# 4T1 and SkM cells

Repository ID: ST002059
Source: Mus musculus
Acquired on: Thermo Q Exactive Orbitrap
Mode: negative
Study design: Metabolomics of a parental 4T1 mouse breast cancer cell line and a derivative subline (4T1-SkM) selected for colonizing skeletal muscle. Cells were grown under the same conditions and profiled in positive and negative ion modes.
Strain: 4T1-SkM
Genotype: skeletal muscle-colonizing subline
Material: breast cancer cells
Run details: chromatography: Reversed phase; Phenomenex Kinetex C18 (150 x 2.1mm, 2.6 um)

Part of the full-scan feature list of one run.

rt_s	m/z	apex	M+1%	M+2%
143	105.018	3.3e3	-	-
143	123.055	1.2e4	-	-
143	423.270	8.7e3	-	-
143	522.391	6.0e3	-	-
143	561.438	4.2e3	-	-
143	765.556	3.6e3	-	-
143	431.320	3.0e3	-	-
143	208.109	2.3e3	-	-
144	239.060	2.2e4	-	-
144	347.244	9.2e3	-	-
144	361.261	6.8e3	-	-
144	223.028	5.9e3	-	-
144	485.069	3.9e4	-	-
144	301.217	2.1e4	-	-
144	332.175	2.7e3	-	-
145	657.335	3.3e3	-	-
145	411.251	3.2e3	-	-
145	118.931	2.5e4	-	-
145	99.924	1.0e4	-	-
145	184.062	7.9e3	-	-
145	155.035	6.7e3	-	-
145	452.294	5.4e3	-	-
146	92.024	6.0e4	-	-
146	145.051	4.4e4	-	-
146	131.035	4.0e4	-	-
146	90.008	3.9e4	-	-
146	126.904	3.8e4	-	-
146	130.040	3.1e4	-	-
146	91.029	2.6e4	-	-
146	449.295	2.4e4	-	-
146	387.276	2.2e4	27	-
146	373.260	2.1e4	-	-
146	134.035	1.9e4	-	-
146	521.395	1.5e4	-	-
146	108.019	1.5e4	-	-
146	120.019	1.4e4	-	-
146	363.230	7.1e3	-	-
146	96.055	6.2e3	-	-
146	514.240	3.4e3	-	-
146	72.008	2.7e3	-	-
